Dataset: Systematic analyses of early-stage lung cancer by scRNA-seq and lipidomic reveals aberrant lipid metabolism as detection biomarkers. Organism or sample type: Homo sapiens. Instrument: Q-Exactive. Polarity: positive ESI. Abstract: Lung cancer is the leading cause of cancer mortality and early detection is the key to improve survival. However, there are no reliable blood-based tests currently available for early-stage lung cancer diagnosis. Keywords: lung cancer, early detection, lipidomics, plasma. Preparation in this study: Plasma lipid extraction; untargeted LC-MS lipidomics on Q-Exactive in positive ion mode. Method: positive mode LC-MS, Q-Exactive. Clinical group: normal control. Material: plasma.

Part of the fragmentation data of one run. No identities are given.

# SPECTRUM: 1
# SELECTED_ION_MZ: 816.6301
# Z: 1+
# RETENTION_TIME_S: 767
m/z & Rel. Int. \\
60.082 & 29 \\
69.071 & 41 \\
71.074 & 21 \\
83.086 & 36 \\
86.097 & 216 \\
97.102 & 30 \\
125.000 & 78 \\
146.982 & 77 \\
184.074 & 1000 \\
185.077 & 31 \\
757.519 & 26 \\
758.572 & 148 \\
759.574 & 49 \\

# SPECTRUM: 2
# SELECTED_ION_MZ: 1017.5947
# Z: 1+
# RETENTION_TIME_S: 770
m/z & Rel. Int. \\
113.068 & 31 \\
146.982 & 37 \\
184.074 & 82 \\
341.308 & 31 \\
409.176 & 364 \\
410.181 & 32 \\
471.133 & 48 \\
621.236 & 147 \\
622.243 & 31 \\
677.299 & 1000 \\
678.302 & 197 \\
1017.597 & 661 \\

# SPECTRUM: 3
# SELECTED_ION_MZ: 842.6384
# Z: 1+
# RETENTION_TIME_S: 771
m/z & Rel. Int. \\
60.082 & 27 \\
86.097 & 159 \\
125.000 & 79 \\
146.982 & 22 \\
184.074 & 1000 \\
185.077 & 31 \\
784.586 & 132 \\
785.589 & 52 \\

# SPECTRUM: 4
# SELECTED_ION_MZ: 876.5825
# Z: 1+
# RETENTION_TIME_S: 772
m/z & Rel. Int. \\
71.074 & 25 \\
81.071 & 28 \\
83.086 & 29 \\
86.097 & 365 \\
91.927 & 36 \\
91.934 & 97 \\
95.086 & 34 \\
125.000 & 95 \\
146.982 & 369 \\
184.074 & 1000 \\
657.544 & 216 \\
658.543 & 82 \\
807.569 & 65 \\
808.573 & 32 \\
817.511 & 23 \\
876.591 & 244 \\

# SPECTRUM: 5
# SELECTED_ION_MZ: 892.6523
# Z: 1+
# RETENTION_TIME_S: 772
m/z & Rel. Int. \\
86.097 & 149 \\
125.000 & 85 \\
184.074 & 1000 \\
185.077 & 34 \\
834.603 & 174 \\
835.604 & 67 \\

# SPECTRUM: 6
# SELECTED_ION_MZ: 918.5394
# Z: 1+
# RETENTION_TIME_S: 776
m/z & Rel. Int. \\
71.074 & 29 \\
86.097 & 301 \\
91.932 & 131 \\
104.108 & 22 \\
125.000 & 99 \\
146.982 & 277 \\
184.074 & 1000 \\
185.077 & 29 \\
577.516 & 28 \\
599.502 & 121 \\
600.506 & 21 \\
723.490 & 26 \\
782.568 & 310 \\
783.570 & 99 \\

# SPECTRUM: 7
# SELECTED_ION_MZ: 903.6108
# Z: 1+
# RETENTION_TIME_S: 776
m/z & Rel. Int. \\
71.074 & 21 \\
86.097 & 239 \\
104.107 & 25 \\
125.000 & 146 \\
146.982 & 67 \\
184.074 & 1000 \\
185.077 & 23 \\
834.586 & 44 \\
885.613 & 100 \\
885.771 & 21 \\
886.601 & 25 \\

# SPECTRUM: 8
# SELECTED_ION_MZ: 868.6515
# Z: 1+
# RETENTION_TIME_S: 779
m/z & Rel. Int. \\
86.097 & 150 \\
125.000 & 89 \\
184.074 & 1000 \\
185.078 & 29 \\
810.602 & 185 \\
811.604 & 69 \\

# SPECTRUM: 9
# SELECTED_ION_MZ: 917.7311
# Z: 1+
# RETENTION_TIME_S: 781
m/z & Rel. Int. \\
86.097 & 185 \\
125.000 & 89 \\
132.905 & 27 \\
184.074 & 1000 \\
185.077 & 28 \\
782.564 & 25 \\
786.601 & 193 \\
787.602 & 70 \\

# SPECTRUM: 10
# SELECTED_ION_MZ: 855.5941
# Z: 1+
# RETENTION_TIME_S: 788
m/z & Rel. Int. \\
60.082 & 35 \\
86.097 & 168 \\
125.000 & 107 \\
184.074 & 1000 \\
185.077 & 34 \\
796.616 & 20 \\

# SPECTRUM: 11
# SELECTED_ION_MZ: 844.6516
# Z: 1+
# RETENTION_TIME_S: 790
m/z & Rel. Int. \\
60.082 & 32 \\
86.097 & 154 \\
91.931 & 21 \\
125.000 & 83 \\
184.074 & 1000 \\
185.077 & 26 \\
786.603 & 172 \\
787.606 & 56 \\

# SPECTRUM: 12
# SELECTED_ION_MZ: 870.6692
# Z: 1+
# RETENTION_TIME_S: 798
m/z & Rel. Int. \\
86.097 & 161 \\
125.000 & 82 \\
184.074 & 1000 \\
185.078 & 30 \\
812.618 & 147 \\
813.622 & 49 \\

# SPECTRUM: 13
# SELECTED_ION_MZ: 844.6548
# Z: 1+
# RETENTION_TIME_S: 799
m/z & Rel. Int. \\
60.082 & 34 \\
86.097 & 153 \\
125.000 & 88 \\
184.074 & 1000 \\
185.077 & 33 \\
786.603 & 134 \\
787.606 & 47 \\

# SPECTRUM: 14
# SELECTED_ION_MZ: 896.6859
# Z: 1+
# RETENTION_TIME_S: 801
m/z & Rel. Int. \\
86.097 & 174 \\
125.000 & 88 \\
184.074 & 1000 \\
185.078 & 36 \\
838.635 & 167 \\
839.637 & 61 \\

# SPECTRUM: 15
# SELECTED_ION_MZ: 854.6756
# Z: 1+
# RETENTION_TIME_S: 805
m/z & Rel. Int. \\
60.082 & 31 \\
86.097 & 168 \\
125.000 & 80 \\
184.074 & 1000 \\
185.078 & 26 \\
796.623 & 143 \\
797.626 & 45 \\

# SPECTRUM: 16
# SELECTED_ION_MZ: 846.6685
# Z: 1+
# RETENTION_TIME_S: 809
m/z & Rel. Int. \\
60.082 & 30 \\
86.097 & 159 \\
125.000 & 87 \\
184.074 & 1000 \\
185.077 & 37 \\
788.617 & 138 \\
789.620 & 53 \\

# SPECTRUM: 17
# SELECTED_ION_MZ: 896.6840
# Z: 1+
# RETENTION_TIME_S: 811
m/z & Rel. Int. \\
86.097 & 198 \\
91.929 & 23 \\
125.000 & 90 \\
146.982 & 22 \\
184.074 & 1000 \\
185.077 & 36 \\
838.633 & 175 \\
839.641 & 63 \\

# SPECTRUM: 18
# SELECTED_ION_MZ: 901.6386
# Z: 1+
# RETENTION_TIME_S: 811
m/z & Rel. Int. \\
71.074 & 67 \\
85.102 & 23 \\
86.097 & 525 \\
88.113 & 21 \\
125.000 & 64 \\
146.982 & 367 \\
184.074 & 598 \\
185.078 & 29 \\
610.593 & 36 \\
650.587 & 853 \\
651.596 & 214 \\
774.574 & 173 \\
833.498 & 34 \\
833.653 & 1000 \\
834.658 & 367 \\
901.649 & 32 \\

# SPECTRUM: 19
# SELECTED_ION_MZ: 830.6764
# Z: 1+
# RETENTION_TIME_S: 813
m/z & Rel. Int. \\
59.061 & 33 \\
60.082 & 32 \\
86.097 & 169 \\
125.000 & 86 \\
184.074 & 1000 \\
185.078 & 37 \\
772.623 & 141 \\
773.623 & 51 \\

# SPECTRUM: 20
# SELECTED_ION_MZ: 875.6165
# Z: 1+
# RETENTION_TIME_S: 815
m/z & Rel. Int. \\
71.074 & 38 \\
86.097 & 337 \\
125.000 & 97 \\
146.982 & 223 \\
184.074 & 1000 \\
185.077 & 114 \\
186.078 & 34 \\
624.570 & 311 \\
625.581 & 66 \\
748.565 & 67 \\
807.639 & 309 \\
808.628 & 111 \\
816.640 & 66 \\
817.638 & 41 \\

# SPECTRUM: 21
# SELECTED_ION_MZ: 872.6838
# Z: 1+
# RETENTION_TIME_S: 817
m/z & Rel. Int. \\
86.097 & 163 \\
125.000 & 79 \\
184.074 & 1000 \\
185.077 & 42 \\
814.633 & 177 \\
815.636 & 60 \\

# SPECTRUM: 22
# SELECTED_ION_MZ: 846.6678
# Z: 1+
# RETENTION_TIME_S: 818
m/z & Rel. Int. \\
60.082 & 26 \\
86.097 & 135 \\
125.000 & 76 \\
184.074 & 1000 \\
185.078 & 38 \\
788.618 & 139 \\
789.623 & 48 \\

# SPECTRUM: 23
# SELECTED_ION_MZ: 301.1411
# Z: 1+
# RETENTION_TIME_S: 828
m/z & Rel. Int. \\
50.976 & 5 \\
88.930 & 6 \\
91.930 & 48 \\
96.010 & 6 \\
102.092 & 9 \\
106.066 & 28 \\
164.920 & 7 \\
267.157 & 8 \\
301.142 & 1000 \\

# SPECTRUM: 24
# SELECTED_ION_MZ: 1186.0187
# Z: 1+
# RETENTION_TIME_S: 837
m/z & Rel. Int. \\
591.498 & 431 \\
592.501 & 105 \\
617.513 & 1000 \\
618.516 & 218 \\

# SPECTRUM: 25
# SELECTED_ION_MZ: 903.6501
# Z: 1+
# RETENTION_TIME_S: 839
m/z & Rel. Int. \\
71.074 & 67 \\
86.097 & 382 \\
125.000 & 59 \\
146.982 & 288 \\
184.074 & 577 \\
612.607 & 45 \\
652.602 & 817 \\
653.605 & 233 \\
776.594 & 205 \\
777.598 & 57 \\
835.668 & 1000 \\
836.671 & 344 \\

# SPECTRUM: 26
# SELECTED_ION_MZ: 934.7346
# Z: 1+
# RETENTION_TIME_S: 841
m/z & Rel. Int. \\
86.097 & 173 \\
104.108 & 25 \\
125.000 & 110 \\
184.074 & 1000 \\
185.077 & 38 \\
809.649 & 24 \\
876.687 & 177 \\
877.688 & 59 \\
917.585 & 64 \\

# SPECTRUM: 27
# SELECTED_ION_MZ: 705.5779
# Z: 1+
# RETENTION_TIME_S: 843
m/z & Rel. Int. \\
57.071 & 16 \\
59.061 & 261 \\
70.066 & 17 \\
81.071 & 27 \\
84.912 & 135 \\
86.097 & 23 \\
91.928 & 68 \\
91.935 & 32 \\
95.086 & 21 \\
102.128 & 18 \\
125.000 & 18 \\
160.903 & 14 \\
184.074 & 309 \\
185.078 & 31 \\
319.226 & 23 \\
337.236 & 689 \\
338.240 & 72 \\
360.845 & 15 \\
705.581 & 1000 \\

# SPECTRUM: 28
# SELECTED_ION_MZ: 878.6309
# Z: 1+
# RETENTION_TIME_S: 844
m/z & Rel. Int. \\
71.074 & 21 \\
86.097 & 338 \\
87.101 & 44 \\
125.000 & 144 \\
146.982 & 151 \\
184.074 & 1000 \\
185.077 & 127 \\
186.079 & 31 \\
626.586 & 193 \\
627.591 & 145 \\
628.594 & 22 \\
750.577 & 54 \\
751.586 & 48 \\
809.653 & 205 \\
810.657 & 253 \\
811.666 & 58 \\

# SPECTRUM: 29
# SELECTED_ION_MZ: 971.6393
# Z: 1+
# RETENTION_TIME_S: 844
m/z & Rel. Int. \\
71.074 & 26 \\
86.097 & 271 \\
91.932 & 186 \\
146.982 & 293 \\
157.175 & 20 \\
168.936 & 24 \\
184.074 & 113 \\
304.696 & 23 \\
509.809 & 25 \\
612.609 & 34 \\
652.601 & 705 \\
653.608 & 228 \\
776.592 & 201 \\
777.592 & 37 \\
835.669 & 1000 \\
836.670 & 371 \\

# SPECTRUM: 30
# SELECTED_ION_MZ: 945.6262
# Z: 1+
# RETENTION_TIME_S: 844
m/z & Rel. Int. \\
69.071 & 50 \\
71.074 & 43 \\
79.055 & 28 \\
81.071 & 27 \\
86.097 & 414 \\
89.962 & 34 \\
95.086 & 31 \\
102.128 & 30 \\
109.102 & 31 \\
121.102 & 31 \\
125.000 & 110 \\
132.906 & 108 \\
146.982 & 272 \\
148.026 & 25 \\
184.074 & 680 \\
185.078 & 36 \\
343.657 & 27 \\
385.351 & 39 \\
386.183 & 32 \\
414.446 & 25 \\
482.462 & 30 \\
626.588 & 661 \\
627.593 & 213 \\
750.576 & 242 \\
751.581 & 38 \\
809.652 & 1000 \\
810.657 & 438 \\
835.673 & 33 \\

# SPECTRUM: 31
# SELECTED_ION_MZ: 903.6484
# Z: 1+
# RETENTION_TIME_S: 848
m/z & Rel. Int. \\
71.074 & 57 \\
86.097 & 504 \\
88.113 & 34 \\
91.930 & 82 \\
125.000 & 106 \\
146.982 & 332 \\
184.074 & 1000 \\
185.078 & 66 \\
652.602 & 750 \\
653.603 & 225 \\
776.593 & 180 \\
777.590 & 56 \\
835.669 & 933 \\
836.671 & 379 \\

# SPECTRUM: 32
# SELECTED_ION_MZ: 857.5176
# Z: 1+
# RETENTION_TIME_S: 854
m/z & Rel. Int. \\
86.097 & 165 \\
88.113 & 28 \\
91.930 & 175 \\
93.071 & 33 \\
95.086 & 37 \\
105.070 & 22 \\
125.000 & 46 \\
146.982 & 23 \\
150.998 & 21 \\
159.118 & 24 \\
184.074 & 1000 \\
185.077 & 24 \\
277.213 & 24 \\
317.209 & 86 \\
349.237 & 31 \\
363.250 & 204 \\
367.336 & 42 \\
620.722 & 23 \\
643.841 & 22 \\
747.587 & 112 \\
748.598 & 80 \\
769.549 & 33 \\
770.555 & 32 \\
783.559 & 32 \\
819.541 & 31 \\
820.546 & 38 \\
821.539 & 140 \\
857.515 & 131 \\

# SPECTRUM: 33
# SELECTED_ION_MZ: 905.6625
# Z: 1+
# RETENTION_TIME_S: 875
m/z & Rel. Int. \\
71.074 & 51 \\
79.055 & 21 \\
86.097 & 457 \\
88.113 & 23 \\
91.058 & 25 \\
91.929 & 74 \\
93.071 & 26 \\
93.077 & 36 \\
102.128 & 24 \\
125.000 & 102 \\
146.982 & 225 \\
184.074 & 1000 \\
185.077 & 53 \\
225.045 & 20 \\
299.059 & 22 \\
605.481 & 29 \\
654.617 & 632 \\
654.728 & 22 \\
655.621 & 182 \\
778.610 & 157 \\
779.609 & 64 \\
837.683 & 787 \\
838.686 & 328 \\

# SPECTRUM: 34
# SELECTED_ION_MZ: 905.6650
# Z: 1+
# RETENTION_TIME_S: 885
m/z & Rel. Int. \\
71.073 & 24 \\
74.097 & 21 \\
81.070 & 24 \\
83.086 & 24 \\
86.097 & 391 \\
88.113 & 32 \\
91.929 & 162 \\
95.086 & 28 \\
102.128 & 23 \\
121.102 & 26 \\
125.000 & 112 \\
140.069 & 28 \\
146.982 & 160 \\
184.074 & 1000 \\
185.078 & 33 \\
214.038 & 22 \\
292.814 & 24 \\
329.952 & 20 \\
490.472 & 22 \\
654.616 & 310 \\
655.622 & 94 \\
778.607 & 78 \\
837.526 & 30 \\
837.682 & 496 \\
838.694 & 133 \\
868.710 & 25 \\

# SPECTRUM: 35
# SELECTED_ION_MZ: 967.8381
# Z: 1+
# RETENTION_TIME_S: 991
m/z & Rel. Int. \\
83.086 & 24 \\
84.912 & 1000 \\
86.097 & 35 \\
88.113 & 299 \\
91.931 & 106 \\
166.118 & 26 \\
235.226 & 24 \\
250.740 & 25 \\
942.699 & 34 \\

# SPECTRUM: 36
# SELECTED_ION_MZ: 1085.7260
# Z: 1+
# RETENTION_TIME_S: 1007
m/z & Rel. Int. \\
90.977 & 1000 \\
158.965 & 434 \\
226.952 & 630 \\
881.755 & 64 \\
